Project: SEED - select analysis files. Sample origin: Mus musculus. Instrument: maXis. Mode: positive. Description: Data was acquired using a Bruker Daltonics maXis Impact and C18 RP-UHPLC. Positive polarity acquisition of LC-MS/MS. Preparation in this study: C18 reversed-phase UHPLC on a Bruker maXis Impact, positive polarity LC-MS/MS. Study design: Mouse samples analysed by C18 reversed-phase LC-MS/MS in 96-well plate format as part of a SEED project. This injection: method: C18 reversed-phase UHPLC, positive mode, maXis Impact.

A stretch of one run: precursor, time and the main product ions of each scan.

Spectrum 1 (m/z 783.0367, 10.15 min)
# M/Z, Abund
87.044, 1.00
99.082, 0.11
117.089, 0.18
145.087, 0.16
200.123, 0.15
203.128, 0.31
233.171, 0.11
258.156, 0.10
261.168, 0.13
725.838, 0.10

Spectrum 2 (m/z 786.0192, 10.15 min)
# M/Z, Abund
87.045, 0.20
145.088, 0.05
200.123, 0.04
203.127, 0.05
417.243, 0.03
762.509, 0.05
783.184, 0.03
783.533, 0.08
783.861, 0.08
784.206, 0.05
786.017, 1.00

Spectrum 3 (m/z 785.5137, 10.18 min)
# M/Z, Abund
81.032, 0.03
87.044, 0.18
88.047, 0.03
117.089, 0.03
200.120, 0.03
203.126, 0.08
233.179, 0.03
418.257, 0.03
781.173, 0.03
782.186, 0.13
783.181, 0.14
783.530, 0.09
783.862, 0.07
785.516, 1.00

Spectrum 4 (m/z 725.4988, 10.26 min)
# M/Z, Abund
87.045, 0.10
99.082, 0.08
117.090, 0.08
157.111, 0.06
331.207, 0.10
342.216, 0.07
409.266, 0.07
409.772, 0.09
438.290, 0.08
447.296, 0.10
467.303, 0.11
496.336, 0.08
496.828, 0.07
505.328, 0.09
525.356, 0.09
621.412, 0.10
679.457, 0.09
725.496, 1.00

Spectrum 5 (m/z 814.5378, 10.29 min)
# M/Z, Abund
87.044, 0.18
99.083, 0.03
203.126, 0.04
261.167, 0.03
812.065, 0.03
812.560, 0.02
814.535, 1.00

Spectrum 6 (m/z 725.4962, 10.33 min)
# M/Z, Abund
87.043, 0.10
117.092, 0.17
175.132, 0.07
186.126, 0.08
351.227, 0.07
389.254, 0.12
409.271, 0.11
409.767, 0.07
429.285, 0.09
438.292, 0.19
505.332, 0.13
554.370, 0.09
563.369, 0.08
583.389, 0.07
621.418, 0.14
622.425, 0.07
725.498, 1.00

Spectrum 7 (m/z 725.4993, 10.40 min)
# M/Z, Abund
115.076, 0.07
117.090, 0.13
157.122, 0.07
158.127, 0.08
175.135, 0.10
186.127, 0.08
226.953, 0.07
380.247, 0.10
389.251, 0.07
409.270, 0.17
438.286, 0.10
438.801, 0.09
447.303, 0.07
496.327, 0.11
525.350, 0.14
563.377, 0.12
679.458, 0.08
725.498, 1.00

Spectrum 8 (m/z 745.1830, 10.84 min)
# M/Z, Abund
117.093, 0.07
157.125, 0.07
186.126, 0.11
226.953, 0.11
380.250, 0.06
400.265, 0.05
409.266, 0.09
438.289, 0.11
447.291, 0.06
467.310, 0.12
467.817, 0.06
496.334, 0.08
505.338, 0.04
525.351, 0.05
554.373, 0.06
583.397, 0.05
621.423, 0.05
745.179, 1.00

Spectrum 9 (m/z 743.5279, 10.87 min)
# M/Z, Abund
87.044, 0.50
175.135, 0.78
216.924, 0.88
233.177, 0.54
409.261, 0.51
438.290, 0.61
438.793, 0.58
447.288, 0.70
467.319, 1.00
496.336, 0.58
505.334, 0.72
525.352, 0.74
554.374, 0.69
563.367, 0.46
737.503, 0.87
741.998, 0.67

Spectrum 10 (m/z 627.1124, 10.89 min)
# M/Z, Abund
117.092, 0.19
158.964, 0.74
216.922, 0.77
218.920, 0.23
223.068, 0.23
226.953, 1.00
389.255, 0.23
438.290, 0.27
447.288, 0.21
505.330, 0.32
563.375, 0.22
625.418, 0.19

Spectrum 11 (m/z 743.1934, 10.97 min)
# M/Z, Abund
87.045, 0.55
117.089, 0.67
175.133, 0.46
216.922, 0.50
226.948, 0.40
331.209, 0.39
380.249, 0.58
389.254, 0.40
409.267, 0.37
409.772, 0.46
438.287, 0.60
447.296, 0.52
467.308, 0.39
496.333, 0.48
496.840, 1.00
554.371, 0.43
679.469, 0.86
737.496, 0.70

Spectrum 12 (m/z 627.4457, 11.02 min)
# M/Z, Abund
158.964, 0.92
186.126, 0.26
216.925, 0.29
226.953, 1.00
355.071, 0.30
380.749, 0.27
389.253, 0.34
409.269, 0.32
409.773, 0.30
447.292, 0.77
448.298, 0.28
563.377, 0.35
612.923, 0.29
621.425, 0.46
624.037, 0.69

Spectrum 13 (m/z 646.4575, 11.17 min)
# M/Z, Abund
90.978, 0.52
117.091, 0.58
158.963, 0.43
175.033, 0.44
175.132, 0.53
226.950, 1.00
389.249, 1.00
447.288, 0.93
467.315, 0.63
505.334, 0.63
563.380, 0.67
621.418, 0.62

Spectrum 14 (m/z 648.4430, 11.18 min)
# M/Z, Abund
90.975, 0.05
117.093, 0.03
158.965, 0.03
175.139, 0.03
216.922, 0.04
226.949, 0.07
380.752, 0.02
389.254, 0.05
438.293, 0.02
438.790, 0.02
447.297, 0.03
467.309, 0.02
505.338, 0.04
563.375, 0.05
621.419, 0.04
646.445, 0.03
646.921, 0.05
648.443, 1.00

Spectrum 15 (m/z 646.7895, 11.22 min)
# M/Z, Abund
117.092, 0.54
186.127, 0.43
226.953, 0.43
322.207, 0.27
389.253, 0.55
409.270, 0.64
447.302, 0.74
467.313, 0.38
505.336, 1.00
525.352, 0.27
525.853, 0.37
563.378, 0.47
564.379, 0.29
621.417, 0.46
622.417, 0.29
632.416, 0.40

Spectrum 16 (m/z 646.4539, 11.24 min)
# M/Z, Abund
107.969, 0.58
117.092, 0.78
158.965, 0.54
186.121, 0.64
226.952, 0.76
313.194, 0.50
371.240, 0.77
389.255, 0.71
409.274, 0.56
438.288, 0.78
447.292, 0.89
467.314, 0.98
496.326, 0.53
505.331, 0.52
506.342, 0.49
525.347, 0.67
563.380, 0.90
621.419, 1.00

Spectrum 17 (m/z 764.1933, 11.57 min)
# M/Z, Abund
101.070, 0.14
157.123, 0.07
158.965, 0.16
226.953, 0.37
371.237, 0.06
380.243, 0.07
409.267, 0.09
447.293, 0.12
467.309, 0.07
497.342, 0.07
505.337, 0.07
525.861, 0.08
554.382, 0.07
621.422, 0.07
622.430, 0.07
737.501, 0.09
762.495, 0.09
764.194, 1.00

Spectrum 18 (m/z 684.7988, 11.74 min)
# M/Z, Abund
87.044, 0.72
117.093, 0.52
158.965, 0.80
216.921, 0.51
226.951, 1.00
371.246, 0.48
467.308, 0.40
621.418, 0.46
670.777, 0.40
671.108, 0.41
679.453, 0.41

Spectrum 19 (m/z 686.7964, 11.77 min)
# M/Z, Abund
87.044, 0.07
117.091, 0.07
158.965, 0.04
215.143, 0.04
226.953, 0.07
342.226, 0.04
380.256, 0.04
380.749, 0.04
389.245, 0.04
409.770, 0.04
525.352, 0.05
554.377, 0.04
563.390, 0.04
667.466, 0.04
667.789, 0.07
668.127, 0.05
679.458, 0.04
686.798, 1.00

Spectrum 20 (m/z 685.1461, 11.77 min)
# M/Z, Abund
87.044, 0.70
117.091, 0.34
158.965, 0.51
175.133, 0.51
216.922, 0.49
226.954, 1.00
233.180, 0.38
343.221, 0.32
389.254, 0.53
409.270, 0.39
438.289, 0.31
487.333, 0.38
621.413, 0.51
670.781, 0.33
671.446, 0.45

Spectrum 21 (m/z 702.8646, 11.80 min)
# M/Z, Abund
90.978, 0.07
158.964, 0.31
226.952, 1.00
227.957, 0.06
294.942, 0.05
362.924, 0.12
699.449, 0.06
699.972, 0.04

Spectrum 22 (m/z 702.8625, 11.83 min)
# M/Z, Abund
90.978, 0.06
158.964, 0.21
162.997, 0.04
226.952, 1.00
227.954, 0.07
294.938, 0.05
298.972, 0.06
362.925, 0.20
430.915, 0.04
699.451, 0.06

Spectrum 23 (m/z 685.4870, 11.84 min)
# M/Z, Abund
87.044, 0.53
226.954, 1.00
313.199, 0.51
380.253, 0.61
389.253, 0.55
409.267, 0.61
409.771, 0.60
438.290, 0.81
447.303, 0.63
467.309, 0.76
503.321, 0.52
505.340, 0.57
525.351, 0.53
525.858, 0.60
563.377, 0.88
621.417, 0.62
671.111, 0.50
679.463, 0.80

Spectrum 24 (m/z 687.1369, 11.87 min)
# M/Z, Abund
117.092, 0.04
157.106, 0.02
158.966, 0.03
226.953, 0.03
380.749, 0.02
389.251, 0.04
409.269, 0.05
438.288, 0.04
447.295, 0.03
467.310, 0.03
496.333, 0.04
505.334, 0.04
554.372, 0.03
563.375, 0.02
621.414, 0.03
679.451, 0.03
685.449, 0.03
687.139, 1.00

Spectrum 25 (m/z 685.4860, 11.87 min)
# M/Z, Abund
117.091, 0.67
175.135, 0.54
216.923, 0.82
226.951, 1.00
380.249, 0.88
389.250, 0.71
409.269, 0.74
438.285, 0.83
447.290, 0.99
448.294, 0.64
467.315, 0.82
496.324, 0.61
496.831, 0.72
525.854, 0.54
563.375, 0.61
564.375, 0.57
621.420, 0.87
679.461, 0.73

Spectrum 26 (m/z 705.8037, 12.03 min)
# M/Z, Abund
87.042, 0.06
90.978, 0.07
158.965, 0.28
162.998, 0.06
216.925, 0.07
226.952, 1.00
227.953, 0.06
298.970, 0.06
362.926, 0.14
430.916, 0.08
686.805, 0.10
687.138, 0.10
687.479, 0.10
690.129, 0.04
705.805, 0.80

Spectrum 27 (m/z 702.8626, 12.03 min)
# M/Z, Abund
87.044, 0.11
90.979, 0.12
145.089, 0.05
158.964, 0.26
203.125, 0.06
226.951, 1.00
227.957, 0.12
294.936, 0.07
298.974, 0.07
362.928, 0.13
430.912, 0.09
690.454, 0.07
